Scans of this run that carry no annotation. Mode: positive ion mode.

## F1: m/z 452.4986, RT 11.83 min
>50%: 311.258
15-50%: 280.263,312.261
<4%: 216.062,237.221,281.266

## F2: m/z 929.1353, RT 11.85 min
>50%: 311.257,452.275
15-50%: 434.265,453.279
4-15%: 312.262,391.223,435.269
<4%: 216.064,280.264,317.944,392.224,436.268,454.279

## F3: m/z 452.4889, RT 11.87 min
>50%: 311.258
15-50%: 312.261
4-15%: 280.263
<4%: 216.063,237.221,281.266

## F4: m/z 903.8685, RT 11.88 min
>50%: 311.257,452.276
15-50%: 312.262,427.351,434.265,453.279
4-15%: 391.222,409.343,428.356,435.267,454.281

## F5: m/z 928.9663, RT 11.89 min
>50%: 311.258,452.276
15-50%: 312.260,434.266,453.279
4-15%: 280.262,391.224,435.270,454.281,764.165
<4%: 216.061,313.266

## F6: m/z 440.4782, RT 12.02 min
>50%: 299.258
15-50%: 268.262,300.261
4-15%: 301.262
<4%: 155.012,379.223

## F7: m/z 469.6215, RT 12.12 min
>50%: 175.119,392.315,451.363,453.352
15-50%: 217.133,226.121,410.327,434.338

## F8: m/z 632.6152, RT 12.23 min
>50%: 250.126
15-50%: 278.120,442.204,596.339
4-15%: 222.094,251.130,279.123,296.130,320.131,354.186,396.197,414.211,424.194,460.214,478.224,560.318,561.322,578.330,579.331,597.342,614.350,615.351

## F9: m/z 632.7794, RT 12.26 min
>50%: 250.126
15-50%: 222.094,251.130,278.121,442.203,460.214,596.338,614.351
4-15%: 279.124,354.189,382.183,396.200,414.208,424.193,443.208,461.216,478.227,560.316,578.328,579.333,597.342,615.352

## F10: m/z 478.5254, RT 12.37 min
>50%: 337.274
15-50%: 306.280,338.276
<4%: 179.147,198.053,216.063,245.228,263.238,264.240,319.263

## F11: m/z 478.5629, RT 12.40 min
>50%: 337.273
15-50%: 306.280,338.276
4-15%: 216.062,263.236,307.282,311.258
<4%: 245.226,339.279

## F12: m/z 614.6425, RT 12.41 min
>50%: 250.126
15-50%: 278.122,578.330,596.339
4-15%: 251.129,252.116,267.128,268.136,279.124,296.129,354.188,372.199,396.197,414.208,415.216,424.192,442.204,460.214,461.218,560.312,579.332,597.342

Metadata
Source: Sorangium cellulosum
Instrument: maXis 4G
Study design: Method development for SPL-MS2, a data acquisition approach for LC-MS2 of myxobacterial extracts, compared with standard auto-MS2. Two Sorangium cellulosum strains were grown in several media, and extracts pooled from three biological replicates were measured in technical triplicate, together with medium blanks.
Preparation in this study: Culture extracts (pools of three biological replicates) and medium blank extracts; LC-MS on maXis 4G qTOF, auto-MS2 versus SPL-MS2 acquisition.
Run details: medium: H medium; method: auto-MS2; extract: culture extract; strain: So ceGT47
Data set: Sorangium cellulosum So ce38 and So ceGT47, various media, auto-MS2 and SPL-MS2
